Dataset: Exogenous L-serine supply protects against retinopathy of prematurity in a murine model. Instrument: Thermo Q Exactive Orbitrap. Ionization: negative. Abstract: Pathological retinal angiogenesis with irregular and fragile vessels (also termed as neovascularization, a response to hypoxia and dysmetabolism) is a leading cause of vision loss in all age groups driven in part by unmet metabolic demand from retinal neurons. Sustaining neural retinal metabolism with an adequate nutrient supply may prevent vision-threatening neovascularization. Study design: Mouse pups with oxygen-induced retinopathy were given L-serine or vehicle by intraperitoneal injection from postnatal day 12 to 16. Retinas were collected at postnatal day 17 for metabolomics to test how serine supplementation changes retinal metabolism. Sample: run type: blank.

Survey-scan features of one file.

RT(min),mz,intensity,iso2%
4.20,132.0303,1.2e4,-
4.20,273.1095,1.2e4,-
4.20,132.0286,1.1e4,-
4.20,276.0993,1.1e4,-
4.20,195.9045,9.9e3,-
4.20,196.9707,9.7e3,-
4.20,236.0929,9.6e3,-
4.20,255.1580,8.3e3,-
4.22,233.9835,1.2e4,-
4.22,163.1114,1.0e4,-
4.24,183.0515,9.7e3,-
4.26,157.0856,2.4e4,-
4.26,244.0828,1.9e4,-
4.26,202.1084,1.4e4,-
4.26,183.0298,1.3e4,-
4.26,162.0488,9.8e3,-
4.31,471.1171,1.3e4,-
4.31,277.0006,1.1e4,-
4.31,309.1519,1.0e4,-
4.31,191.1063,9.2e3,-
4.31,255.3055,9.2e3,-
4.31,76.9810,8.8e3,-
4.33,130.9298,1.9e4,-
4.33,121.0030,1.2e4,-
4.33,108.0463,1.1e4,-
4.33,279.6693,1.0e4,-
4.33,684.2144,9.9e3,-
4.33,247.0938,9.7e3,-
4.33,187.2167,9.5e3,-
4.33,119.0391,9.2e3,-
4.35,94.9960,2.6e4,-
4.35,134.0456,2.4e4,-
4.35,83.0376,1.6e4,-
4.35,311.2944,1.5e4,-
4.35,109.0599,1.3e4,-
4.35,83.0431,1.2e4,-
4.35,285.1095,1.1e4,-
4.35,308.1255,1.1e4,-
4.35,166.0971,1.1e4,-
4.35,143.0812,1.0e4,-
4.37,192.0145,1.8e4,-
4.37,228.0991,1.7e4,-
4.37,144.0189,1.7e4,-
4.37,245.1145,1.6e4,-
4.37,156.0302,1.4e4,-
4.37,238.1086,1.4e4,-
4.37,217.0912,1.3e4,-
4.37,173.0566,1.3e4,-
4.37,185.0648,1.1e4,-
4.37,271.0939,1.0e4,-
4.37,91.0446,9.6e3,-
4.37,132.0828,8.4e3,-
4.41,84.0078,2.5e4,-
4.41,144.0474,2.4e4,-
4.41,84.7096,1.9e4,-
4.41,194.9724,1.8e4,-
4.41,157.3144,1.5e4,-
4.41,147.0743,1.5e4,-
4.41,188.0645,1.4e4,-
4.41,148.0865,1.4e4,-
4.41,629.2556,1.2e4,-
4.41,115.5775,1.2e4,-
4.41,279.1102,1.2e4,-
4.41,245.0780,1.2e4,-
4.41,255.1580,1.0e4,-
4.41,906.1149,9.8e3,-
4.41,91.0132,9.0e3,-
4.44,165.0404,2.4e4,-
4.44,94.9629,2.2e4,-
4.44,153.0655,1.6e4,-
4.44,111.0379,1.6e4,-
4.44,254.2194,1.2e4,-
4.44,353.9552,1.2e4,-
4.44,129.0315,1.1e4,-
4.44,261.1096,1.0e4,-
4.46,97.0031,1.5e4,-
4.46,268.0942,1.4e4,-
4.46,103.0289,1.1e4,-
4.46,162.0533,1.0e4,-
4.48,327.1898,1.5e4,-
4.48,471.1169,1.3e4,-
4.48,291.1103,1.1e4,-
4.48,205.8312,1.1e4,-
4.48,78.3540,9.7e3,-
4.50,134.8634,2.1e4,-
4.50,108.0271,1.4e4,-
4.50,370.8675,1.1e4,-
4.50,242.0784,1.1e4,-
4.50,115.5781,1.0e4,-
4.50,226.5327,8.6e3,-
4.50,198.8637,7.4e3,-
4.52,143.0699,9.8e3,-
4.55,150.0489,9.7e3,-
4.57,156.9427,2.2e4,-
4.57,84.7088,1.7e4,-
4.57,235.0726,1.6e4,-
4.57,91.0120,1.3e4,-
4.57,69.9176,1.2e4,-
4.57,145.0393,1.2e4,-
4.57,168.0401,1.1e4,-
4.57,190.0972,8.6e3,-
4.59,173.0567,1.4e4,-
4.59,74.0235,1.4e4,-
4.59,153.0768,1.2e4,-
4.59,145.0141,1.0e4,-
4.59,82.0479,9.2e3,-
4.61,85.0031,1.6e4,-
4.61,281.1146,1.4e4,-
4.61,153.0291,1.2e4,-
4.61,221.1032,1.2e4,-
4.61,337.1834,1.2e4,-
4.61,284.1254,9.0e3,-
4.63,110.0710,1.5e4,-
4.63,236.0929,1.3e4,-
4.63,280.1304,1.3e4,-
4.63,83.0432,1.2e4,-
4.63,244.0941,9.6e3,-
4.63,69.8914,8.5e3,-
4.66,183.0102,1.4e4,-
4.66,204.1227,1.2e4,-
4.66,238.1085,8.4e3,-
4.68,233.9835,1.3e4,-
4.68,196.9707,1.1e4,-
4.68,119.0390,7.5e3,-
4.70,128.9403,1.4e4,-
4.72,143.0811,1.0e4,-
4.74,134.0458,2.3e4,-
4.74,150.9964,1.4e4,-
4.74,156.0301,1.3e4,-
4.74,102.0084,1.1e4,-
4.74,192.0513,9.8e3,-
4.76,120.0315,8.9e3,-
4.81,94.9628,2.2e4,-
4.81,121.0030,1.2e4,-
4.83,94.9963,2.6e4,-
4.83,127.8959,1.5e4,-
4.83,176.9279,1.4e4,-
4.83,293.8901,1.4e4,-
4.83,132.0292,1.2e4,-
4.83,313.1739,1.2e4,-
4.83,251.9941,1.1e4,-
4.83,574.8953,1.1e4,-
4.83,219.0987,9.4e3,-
4.85,165.0179,1.0e4,-
4.85,197.0648,7.1e3,-
4.87,134.0455,1.8e4,-
4.87,217.1082,1.5e4,-
4.87,111.0379,1.3e4,-
4.87,396.8640,1.2e4,-
4.87,100.6811,1.1e4,-
4.87,158.0583,1.1e4,-
4.87,82.0479,1.1e4,-
4.89,151.0056,1.5e4,-
4.89,139.0692,9.7e3,-
4.92,162.0407,1.1e4,-
4.92,86.0316,1.0e4,-
4.92,78.3540,9.2e3,-
4.94,191.0755,2.1e4,-
4.94,258.9200,2.0e4,-
4.94,234.0985,2.0e4,-
4.94,247.0938,1.7e4,-
4.94,209.0820,1.6e4,-
4.94,294.1099,1.6e4,-
4.94,276.0992,1.5e4,-
4.94,244.1191,1.5e4,-
4.94,129.0315,1.5e4,-
4.94,217.0911,1.5e4,-
4.94,258.1098,1.3e4,-
4.94,83.0374,1.2e4,-
4.94,209.0568,1.2e4,-
4.94,281.1145,1.2e4,-
4.94,163.1114,1.2e4,-
4.94,172.0865,1.2e4,-
4.94,231.0875,1.2e4,-
4.94,185.0648,1.1e4,-
4.94,227.0925,1.1e4,-
4.94,244.1022,1.0e4,-
4.94,204.9335,1.0e4,-
4.94,254.2195,8.2e3,-
4.96,103.0289,1.3e4,-
4.96,195.0874,1.2e4,-
4.96,87.0187,9.5e3,-
4.96,204.0765,8.3e3,-
4.98,221.8858,1.9e4,-
4.98,134.0453,1.9e4,-
4.98,107.0600,1.8e4,-
4.98,84.7095,1.7e4,-
4.98,136.9900,1.5e4,-
4.98,103.0388,1.5e4,-
4.98,293.1258,1.4e4,-
4.98,134.0426,1.4e4,-
4.98,574.9263,1.4e4,-
4.98,69.9169,1.3e4,-
4.98,462.3113,1.3e4,-
4.98,126.0546,1.1e4,-
4.98,197.9925,1.0e4,-
4.98,254.0786,9.7e3,-
4.98,211.0977,8.8e3,-
4.98,187.2162,8.8e3,-
4.98,92.0129,7.8e3,-
